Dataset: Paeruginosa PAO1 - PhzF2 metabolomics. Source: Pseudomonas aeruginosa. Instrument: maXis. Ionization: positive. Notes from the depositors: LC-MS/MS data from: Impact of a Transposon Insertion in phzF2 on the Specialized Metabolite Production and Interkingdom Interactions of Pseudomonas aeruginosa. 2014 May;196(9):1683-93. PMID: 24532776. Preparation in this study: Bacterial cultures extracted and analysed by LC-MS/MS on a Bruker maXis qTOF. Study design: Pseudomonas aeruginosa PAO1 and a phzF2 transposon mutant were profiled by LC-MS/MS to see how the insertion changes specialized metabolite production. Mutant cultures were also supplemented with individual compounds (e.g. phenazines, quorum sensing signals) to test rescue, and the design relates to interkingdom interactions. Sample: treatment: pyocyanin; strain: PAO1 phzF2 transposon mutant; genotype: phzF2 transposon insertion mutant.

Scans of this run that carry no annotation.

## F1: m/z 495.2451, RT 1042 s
112.0701 [4], 128.1079 [4], 129.1012 [10], 132.1013 [5], 147.1110 [4], 160.1205 [4], 167.0144 [5], 167.0786 [4], 171.0940 [5], 178.0876 [5], 181.0560 [5], 191.1183 [4], 195.0806 [4], 195.1639 [4], 201.1214 [5], 212.0927 [4], 229.1492 [5], 255.1634 [5], 259.1157 [100], 260.1175 [14], 263.1755 [6], 294.0572 [4], 379.1610 [4], 411.1877 [4], 442.1013 [4], 442.8793 [4], 456.3122 [4], 456.8921 [5]

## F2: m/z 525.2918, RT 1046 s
110.0689 [12], 113.0680 [8], 120.0811 [10], 128.1060 [10], 143.0301 [8], 144.1022 [9], 165.0696 [8], 166.0880 [9], 185.1660 [15], 201.1255 [8], 221.0952 [10], 227.1779 [12], 228.1038 [9], 231.1289 [8], 234.1181 [9], 245.0979 [8], 248.1545 [8], 255.1718 [14], 256.1394 [9], 273.0910 [8], 274.1651 [9], 280.1068 [8], 293.0914 [8], 298.1459 [8], 341.0636 [8], 446.2837 [8], 471.2732 [8], 525.2900 [100]

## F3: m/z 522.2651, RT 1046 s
128.1074 [100], 129.0657 [32], 133.0602 [52], 133.0856 [59], 145.0586 [32], 147.1206 [42], 148.0610 [34], 159.0917 [41], 169.0981 [54], 172.1385 [32], 184.1027 [32], 185.1602 [51], 198.1096 [45], 216.1137 [35], 227.1725 [62], 247.1292 [46], 248.1571 [55], 252.1012 [34], 253.1125 [34], 255.1720 [61], 263.1318 [49], 283.1370 [100], 284.1402 [65], 311.1907 [56], 320.0903 [37], 360.1866 [56], 381.9850 [37], 383.1712 [52]

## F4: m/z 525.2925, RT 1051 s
110.0708 [6], 112.0805 [6], 120.0820 [10], 127.0404 [6], 129.1016 [6], 130.0659 [6], 136.0723 [6], 140.1410 [5], 143.1179 [5], 183.1459 [6], 184.0917 [5], 185.0588 [5], 196.0479 [5], 197.1297 [5], 201.1337 [5], 217.1185 [6], 227.1495 [5], 228.1035 [7], 229.1468 [9], 244.1610 [10], 263.1751 [6], 279.1355 [5], 283.1313 [5], 315.1640 [6], 366.2169 [6], 414.1722 [6], 452.1282 [6], 525.2881 [100]

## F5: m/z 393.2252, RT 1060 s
53.9622 [8], 98.0990 [7], 102.0563 [7], 118.0849 [13], 126.0520 [8], 128.1068 [100], 129.1088 [17], 141.0773 [8], 145.0443 [7], 146.1119 [7], 152.1064 [7], 158.0915 [7], 160.0602 [6], 182.0098 [6], 191.0826 [6], 198.1160 [13], 201.1256 [6], 202.1251 [7], 211.1541 [7], 212.1231 [6], 219.1187 [7], 227.1709 [7], 230.1380 [23], 281.0750 [7], 284.0275 [7], 288.1474 [7], 309.1710 [11], 350.2018 [7]

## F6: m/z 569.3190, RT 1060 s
115.0493 [7], 120.0833 [7], 131.0795 [8], 158.9577 [7], 169.1360 [7], 178.0851 [7], 178.1116 [7], 183.1436 [8], 184.1109 [7], 185.0916 [7], 194.0876 [8], 200.1454 [7], 213.0795 [8], 213.1553 [9], 226.1181 [15], 238.0728 [7], 254.0847 [7], 254.1132 [9], 262.1379 [7], 283.1301 [7], 313.1703 [7], 326.2062 [10], 341.2253 [9], 371.0202 [7], 394.0643 [7], 453.2248 [7], 509.2306 [7], 569.3153 [100]

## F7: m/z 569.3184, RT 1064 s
110.0731 [4], 128.1119 [6], 136.1032 [4], 144.0665 [4], 159.1132 [3], 205.0843 [4], 229.1209 [4], 229.1539 [11], 253.1379 [3], 260.1938 [3], 263.1401 [5], 277.1562 [3], 295.1186 [3], 309.1606 [4], 311.2163 [3], 323.1071 [3], 339.1422 [4], 340.1756 [5], 359.0423 [3], 359.1327 [4], 394.1511 [3], 400.2182 [3], 427.2194 [3], 438.2017 [3], 455.1911 [3], 470.2280 [3], 539.2575 [3], 569.3155 [100]

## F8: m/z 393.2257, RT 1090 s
96.0517 [3], 109.0262 [3], 114.0913 [100], 115.0940 [8], 119.0484 [4], 128.1059 [2], 131.0863 [2], 132.1024 [7], 134.0948 [2], 146.0553 [2], 150.0905 [9], 156.0637 [7], 174.1117 [12], 180.0995 [5], 181.1061 [3], 181.1645 [3], 198.1147 [6], 209.1715 [2], 212.1308 [4], 216.1234 [25], 217.1269 [5], 227.1792 [5], 231.1681 [3], 273.1820 [4], 309.1824 [5], 310.1934 [2], 352.1766 [2], 363.1987 [2]

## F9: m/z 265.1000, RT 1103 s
103.0528 [8], 120.9716 [8], 121.0656 [7], 121.0919 [6], 132.0828 [8], 167.0607 [6], 185.0761 [11], 193.0720 [8], 206.0831 [100], 207.0894 [32], 208.0903 [6], 213.0418 [7], 217.0845 [6], 219.0908 [29], 220.0928 [4], 233.1099 [7], 235.0860 [5], 247.0871 [43], 248.0893 [11], 265.0975 [20]

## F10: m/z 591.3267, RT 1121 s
128.1063 [22], 145.0465 [8], 162.0906 [7], 166.0827 [7], 194.1096 [8], 196.1539 [6], 199.1805 [7], 203.1022 [100], 204.1037 [10], 212.1314 [16], 213.1919 [10], 216.1353 [7], 229.1526 [11], 241.1913 [33], 242.1891 [10], 248.1515 [18], 264.1472 [6], 269.1829 [12], 270.1980 [16], 308.2101 [7], 342.2762 [7], 343.2240 [12], 361.2355 [10], 381.0681 [7], 400.1700 [7], 481.3994 [41], 505.2175 [7], 566.3235 [7]

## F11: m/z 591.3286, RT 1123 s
128.1068 [24], 140.1459 [7], 158.9100 [7], 190.0970 [8], 199.1790 [8], 203.1023 [100], 204.1048 [33], 211.1423 [8], 212.1322 [8], 213.1990 [8], 215.1466 [9], 225.0717 [7], 234.0856 [8], 241.1909 [39], 242.1954 [8], 248.1499 [11], 258.1078 [9], 263.1432 [7], 269.1866 [20], 270.1924 [10], 325.2097 [7], 340.1937 [8], 358.2061 [10], 361.2315 [11], 366.1679 [8], 394.1903 [9], 432.1942 [7], 481.3975 [21]

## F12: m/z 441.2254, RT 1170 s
96.0165 [9], 100.1060 [8], 105.9545 [9], 110.0938 [10], 120.0810 [18], 128.1063 [100], 129.1111 [8], 137.0814 [10], 144.1116 [11], 156.0454 [9], 164.1086 [18], 166.0860 [27], 166.1212 [16], 192.0980 [9], 208.0972 [19], 226.1050 [9], 227.1706 [9], 230.1285 [17], 231.1499 [9], 238.1216 [9], 263.0947 [8], 265.1532 [10], 280.1699 [8], 321.1815 [8], 333.1303 [10], 358.1833 [9], 384.1251 [8], 423.1476 [10]

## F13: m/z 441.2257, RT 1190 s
85.9011 [4], 99.0958 [4], 110.0981 [4], 120.0808 [13], 128.1066 [100], 135.0980 [4], 141.1148 [3], 162.0885 [4], 163.0852 [4], 164.1036 [6], 166.0867 [5], 168.1157 [4], 194.1158 [6], 197.1128 [4], 208.0972 [14], 212.1264 [13], 222.1071 [3], 230.1383 [20], 231.1409 [3], 244.0956 [8], 275.1770 [6], 279.1658 [4], 280.1762 [4], 307.0901 [4], 321.1826 [8], 352.2095 [4], 357.1813 [10], 406.1922 [4]

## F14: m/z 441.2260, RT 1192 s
97.0284 [4], 98.0988 [5], 120.0793 [11], 126.0853 [4], 128.1068 [100], 129.1113 [14], 130.1204 [4], 144.0758 [4], 162.0906 [7], 164.1095 [6], 165.1104 [6], 166.0866 [5], 176.0739 [4], 208.0970 [11], 209.1188 [4], 212.1314 [6], 216.1148 [4], 216.1341 [5], 230.1395 [26], 233.1585 [4], 249.1524 [5], 255.1187 [4], 269.1441 [4], 275.1337 [4], 299.1640 [4], 301.0849 [4], 321.1816 [15], 357.1800 [11]

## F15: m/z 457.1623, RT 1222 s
130.0478 [7], 130.0863 [8], 158.0613 [7], 158.9600 [6], 202.0485 [7], 209.1217 [7], 217.1039 [6], 231.0501 [7], 234.9899 [7], 281.1609 [6], 365.1106 [10], 383.1234 [19], 384.1426 [5], 445.2295 [7], 457.1608 [100]

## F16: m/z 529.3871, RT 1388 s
123.1148 [18], 124.1203 [7], 135.0058 [6], 140.1428 [100], 141.1468 [19], 142.1516 [5], 156.1351 [4], 199.1602 [12], 234.0431 [7], 254.1004 [6], 255.1856 [5], 256.2222 [5], 297.2633 [8], 298.2626 [5], 341.3390 [5], 342.2664 [36], 343.2695 [18], 350.1160 [6], 354.3105 [5], 382.3037 [7], 383.2924 [4], 396.8241 [6], 437.1857 [5], 482.3858 [36], 483.3848 [12], 484.3705 [8], 511.2696 [6], 529.3827 [72]

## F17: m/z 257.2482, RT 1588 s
116.0483 [5], 120.0459 [2], 130.0645 [2], 144.0449 [5], 158.0600 [12], 159.0675 [100], 162.0548 [28], 172.0753 [27], 175.0629 [9], 176.0738 [2], 186.0903 [31], 188.0698 [3], 200.1068 [4], 214.1224 [7], 242.1563 [2]

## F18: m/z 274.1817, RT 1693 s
103.0541 [8], 120.0398 [6], 130.0639 [11], 144.0367 [8], 145.0180 [6], 145.0491 [10], 147.1135 [7], 158.0624 [21], 159.0029 [7], 159.0681 [100], 160.0709 [10], 161.0706 [6], 162.0564 [39], 163.0583 [6], 164.0673 [7], 172.0768 [54], 173.0807 [7], 175.0641 [19], 176.0733 [10], 183.1141 [7], 186.0919 [42], 200.1084 [24], 214.1254 [6], 228.1428 [7], 246.1884 [6], 256.1671 [12], 257.1718 [7], 274.1821 [66]

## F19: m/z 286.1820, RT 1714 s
130.0647 [9], 132.0430 [8], 146.0591 [8], 147.0706 [8], 156.0795 [11], 158.0598 [13], 159.0662 [38], 162.0553 [17], 170.0950 [8], 171.0696 [9], 172.0773 [16], 173.0814 [12], 174.0557 [22], 175.0607 [10], 183.0660 [20], 184.0751 [83], 185.0816 [24], 186.0558 [18], 186.0916 [13], 188.0706 [9], 196.0755 [9], 198.0916 [100], 199.0949 [17], 212.1078 [21], 226.1237 [20], 240.1394 [17], 268.1710 [10], 286.1803 [45]

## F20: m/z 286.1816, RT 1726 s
130.0636 [9], 132.0468 [9], 144.0471 [9], 145.0545 [13], 146.0581 [16], 158.0604 [38], 159.0670 [27], 160.0746 [14], 162.0541 [22], 170.0612 [9], 172.0759 [13], 173.1337 [10], 174.0543 [11], 175.0641 [15], 176.0870 [12], 183.0708 [28], 184.0743 [59], 185.0786 [22], 186.0539 [12], 187.0604 [13], 198.0898 [100], 199.0945 [22], 210.1695 [9], 212.1072 [31], 240.1366 [27], 254.1460 [12], 254.1762 [16], 286.1802 [37]

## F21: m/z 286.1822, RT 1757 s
130.0659 [33], 132.0433 [30], 144.0422 [21], 145.0505 [12], 146.0608 [26], 147.0648 [13], 158.0580 [98], 159.0683 [100], 160.0740 [30], 162.0542 [75], 168.0821 [12], 172.0745 [62], 174.0591 [27], 174.0845 [14], 175.0617 [40], 176.0662 [36], 184.0756 [73], 185.0833 [24], 186.0564 [13], 196.0745 [17], 198.0904 [57], 199.0983 [20], 202.0866 [12], 210.0902 [12], 212.1058 [21], 226.1220 [18], 268.1718 [11], 286.1794 [67]

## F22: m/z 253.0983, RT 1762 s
115.9639 [6], 117.9617 [7], 153.0446 [5], 154.9966 [5], 169.9592 [5], 172.0837 [5], 179.0587 [100], 180.0636 [22], 181.0785 [14], 197.0697 [5], 207.0556 [35], 208.0559 [6], 225.0677 [8]

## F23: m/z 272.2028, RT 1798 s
159.0680 [61], 160.0714 [7], 161.0754 [1], 168.0811 [5], 172.0758 [33], 173.0806 [9], 174.0872 [2], 184.0757 [32], 185.0827 [22], 186.0902 [6], 187.0942 [1], 198.0900 [3], 270.1851 [15], 272.2012 [100]

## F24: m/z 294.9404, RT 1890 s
116.9657 [6], 117.9582 [6], 130.0725 [6], 145.0492 [11], 146.0609 [6], 149.0632 [6], 154.0223 [7], 158.0611 [6], 158.9597 [6], 159.0668 [100], 160.0684 [6], 162.0582 [7], 166.0593 [6], 172.0757 [66], 173.0816 [21], 184.0732 [11], 186.0876 [20], 198.0862 [10], 199.1025 [12], 212.1044 [7], 214.1164 [5], 224.0997 [6], 256.1705 [12]

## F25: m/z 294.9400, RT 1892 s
95.0425 [6], 97.9883 [6], 98.1025 [7], 114.9508 [9], 115.9635 [6], 120.0414 [8], 130.0667 [5], 158.0590 [6], 158.9622 [6], 159.0676 [100], 160.0745 [26], 172.0753 [97], 172.1009 [8], 173.0836 [18], 184.0787 [4], 185.0844 [9], 186.0905 [10], 198.0883 [5], 199.0954 [4], 214.1208 [5], 222.1066 [6]

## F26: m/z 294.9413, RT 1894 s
115.9639 [8], 117.9576 [7], 132.0784 [6], 145.0540 [6], 156.9334 [6], 158.0601 [11], 159.0680 [90], 160.0791 [11], 170.0577 [5], 172.0752 [100], 173.0828 [23], 175.1069 [5], 184.0756 [14], 186.0907 [11], 198.0929 [10], 199.1002 [9], 200.1025 [12], 212.1085 [5], 214.1195 [6], 217.2359 [5], 228.1372 [6], 248.1826 [6]

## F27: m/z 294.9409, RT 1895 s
107.0505 [6], 120.0442 [11], 130.0639 [15], 147.0798 [6], 156.0680 [8], 158.0604 [7], 159.0680 [100], 160.0723 [14], 172.0755 [57], 173.0824 [22], 183.0710 [6], 184.0747 [9], 185.0820 [9], 186.0907 [17], 198.0913 [15], 199.1010 [6], 200.1033 [6], 210.0951 [6], 212.1118 [5], 214.1196 [9], 228.1414 [12], 240.1391 [6], 242.9823 [6]

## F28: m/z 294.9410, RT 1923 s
115.9668 [7], 117.9555 [8], 135.0755 [7], 145.0526 [8], 146.0582 [8], 158.9665 [7], 159.0695 [100], 160.0707 [11], 172.0752 [76], 173.0854 [19], 183.0578 [7], 184.0774 [7], 185.0800 [18], 186.0917 [6], 198.0934 [6], 199.1007 [5], 200.1107 [8], 210.0932 [7], 211.0013 [7], 212.1074 [7], 225.1051 [7]

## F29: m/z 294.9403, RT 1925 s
105.0724 [9], 115.9670 [6], 117.9609 [19], 118.0655 [9], 119.9539 [8], 145.0540 [12], 157.9192 [10], 158.0605 [7], 158.9638 [14], 159.0687 [99], 160.0766 [6], 172.0763 [100], 173.0836 [7], 183.0649 [26], 184.0735 [9], 185.0836 [16], 185.1188 [10], 186.0970 [8], 198.0872 [11], 200.1126 [11], 210.0932 [17], 211.0980 [15], 212.1095 [9], 225.1109 [9]

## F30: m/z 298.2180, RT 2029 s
121.1008 [7], 159.0696 [25], 160.0769 [8], 168.0781 [8], 172.0767 [14], 173.0811 [22], 174.0853 [7], 184.0747 [66], 185.0836 [76], 186.0894 [24], 187.0946 [9], 198.0872 [5], 199.1003 [10], 209.1248 [6], 247.1282 [7], 282.3009 [9], 298.2157 [100]

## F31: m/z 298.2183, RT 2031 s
111.9310 [9], 158.0686 [10], 159.0658 [34], 160.0738 [14], 168.0796 [16], 172.0760 [55], 173.0817 [7], 184.0748 [84], 185.0817 [71], 186.0885 [34], 187.0957 [8], 198.0927 [28], 200.1015 [7], 219.2124 [7], 241.1347 [10], 266.9984 [8], 298.2162 [100]

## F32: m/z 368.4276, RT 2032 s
268.2738 [2], 368.4244 [100]

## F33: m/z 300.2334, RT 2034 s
91.0573 [3], 146.0581 [3], 156.0776 [3], 159.0679 [25], 160.0648 [5], 168.0819 [2], 169.0866 [3], 172.0736 [18], 173.0805 [8], 183.9973 [3], 184.0742 [13], 185.0813 [18], 186.0895 [4], 187.0963 [3], 198.0996 [3], 228.1336 [3], 297.2364 [3], 298.2137 [18], 300.2324 [100]

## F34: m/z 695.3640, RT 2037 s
108.0834 [8], 127.0605 [7], 215.1014 [6], 216.0970 [7], 227.9502 [9], 233.1093 [5], 288.9202 [5], 309.0620 [8], 362.9213 [6], 525.2261 [100], 526.2288 [32], 527.2350 [6], 695.3550 [41]

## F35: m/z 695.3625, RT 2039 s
158.9611 [6], 251.0511 [5], 366.1324 [6], 379.1686 [8], 421.1901 [5], 525.2267 [100], 525.2925 [5], 525.3569 [6], 526.2363 [35], 543.2355 [6], 544.2277 [6], 549.2910 [7], 695.3586 [70]

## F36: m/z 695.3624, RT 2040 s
226.9549 [4], 251.0616 [11], 251.1169 [4], 252.0568 [4], 293.1336 [4], 315.1388 [4], 525.2266 [100], 526.2302 [30], 527.2289 [9], 528.2520 [4], 543.2377 [3], 695.3565 [35]

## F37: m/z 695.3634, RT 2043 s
156.0698 [4], 215.0954 [3], 217.1064 [3], 251.0510 [3], 366.1402 [3], 379.1656 [5], 385.2336 [6], 409.2573 [3], 449.3412 [3], 525.2275 [100], 526.0438 [3], 526.2294 [38], 527.2382 [7], 528.2491 [2], 695.3585 [38]

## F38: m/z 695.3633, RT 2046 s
158.9651 [6], 215.1076 [6], 233.1101 [12], 251.0558 [4], 281.0593 [6], 284.9966 [6], 288.9140 [6], 292.3138 [5], 351.0616 [6], 367.2737 [6], 525.2286 [100], 525.3047 [4], 526.2305 [31], 527.2281 [5], 527.8787 [4], 543.2437 [14], 545.3137 [6], 695.3593 [56]

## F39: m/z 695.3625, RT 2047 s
126.0631 [5], 215.1160 [4], 219.0951 [5], 226.9552 [4], 233.1138 [4], 251.0384 [5], 275.2263 [5], 313.2682 [7], 336.9303 [7], 379.1692 [5], 416.3975 [5], 462.6625 [5], 525.2296 [100], 526.2322 [16], 527.2269 [9], 544.2463 [4], 550.1584 [4], 695.3622 [34]

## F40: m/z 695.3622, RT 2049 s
95.0508 [7], 184.0761 [5], 226.9552 [6], 251.0526 [4], 282.2851 [5], 377.1433 [5], 385.2329 [3], 420.8734 [5], 525.2282 [100], 526.2311 [20], 527.2314 [6], 528.2357 [5], 695.3726 [21]

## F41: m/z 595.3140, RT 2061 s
105.0326 [16], 106.0388 [6], 111.0427 [14], 120.0836 [5], 123.0432 [9], 123.9359 [5], 129.0539 [11], 148.0679 [6], 177.0913 [100], 178.0946 [10], 183.1022 [11], 201.1134 [23], 202.1114 [6], 226.9586 [6], 255.1513 [7], 255.1721 [5], 256.1655 [6], 273.1716 [48], 274.0933 [6], 274.1773 [10], 275.1709 [9], 377.1986 [41], 378.2004 [19], 401.2157 [28], 402.2200 [9], 473.2728 [7], 474.2745 [6], 552.3539 [5]

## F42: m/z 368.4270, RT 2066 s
268.2618 [3], 324.3271 [4], 368.4249 [100]

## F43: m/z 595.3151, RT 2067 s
105.0339 [11], 111.0420 [9], 129.0520 [19], 137.0979 [4], 153.0049 [4], 158.9598 [4], 177.0904 [100], 178.0905 [13], 183.1003 [12], 201.1095 [39], 202.1092 [3], 219.1122 [5], 246.9619 [5], 273.1688 [19], 274.1602 [3], 275.1746 [5], 345.2322 [5], 377.1970 [31], 378.1974 [13], 379.2030 [4], 383.2325 [4], 401.2162 [11], 401.2838 [5], 402.2188 [7], 473.2706 [4]

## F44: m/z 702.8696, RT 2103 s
136.8674 [9], 158.9627 [23], 184.0730 [6], 226.9495 [100], 228.9571 [5], 294.9378 [21], 362.9232 [11], 430.9004 [7], 635.4053 [6]

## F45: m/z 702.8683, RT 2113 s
90.9777 [7], 158.9650 [32], 226.9511 [100], 226.9850 [6], 227.9514 [5], 228.9612 [6], 294.9416 [29], 362.9283 [11], 392.0732 [7], 498.8891 [4]

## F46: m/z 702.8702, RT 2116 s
158.9638 [19], 176.9848 [6], 226.9520 [100], 294.9376 [10], 313.2389 [6], 359.8929 [7], 361.2171 [6], 362.9261 [16], 430.9115 [7], 446.2904 [7], 498.8987 [5], 511.3802 [6]

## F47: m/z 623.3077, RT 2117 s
129.9840 [6], 278.1458 [6], 372.9016 [6], 415.3335 [7], 623.3040 [100]

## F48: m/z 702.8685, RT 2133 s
125.0003 [6], 158.9633 [27], 159.9644 [6], 186.1208 [7], 221.1364 [7], 223.0595 [5], 226.9512 [100], 252.2683 [6], 294.9404 [34], 362.9295 [6], 363.9224 [5], 363.9615 [4], 365.1315 [12], 366.1458 [4], 408.2934 [5], 430.9181 [12], 431.9228 [5], 529.2743 [6], 659.2727 [5], 699.3943 [4], 700.3986 [4]

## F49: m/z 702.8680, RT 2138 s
90.9794 [6], 118.0932 [6], 136.0008 [5], 158.9628 [19], 186.0798 [5], 226.9515 [100], 227.9514 [5], 294.9390 [25], 315.1037 [6], 321.1090 [5], 349.3380 [6], 362.9254 [10], 365.1385 [7], 366.1443 [5], 636.4218 [7], 639.2642 [6]

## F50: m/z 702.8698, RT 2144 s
90.9757 [5], 158.9645 [18], 226.9509 [100], 227.2014 [9], 227.9551 [4], 244.9572 [6], 294.9398 [23], 362.9299 [27], 363.9237 [5], 365.1373 [18], 430.9231 [12], 659.2939 [5]

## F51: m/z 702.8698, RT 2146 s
128.1387 [7], 158.9685 [6], 176.9747 [6], 226.9503 [100], 227.2054 [17], 227.9555 [5], 228.9608 [6], 294.9362 [17], 295.0021 [6], 295.9430 [11], 362.9251 [18], 363.9370 [5], 365.1374 [22], 430.9135 [9], 498.8987 [4], 518.8594 [6], 554.3212 [6], 574.1627 [7]
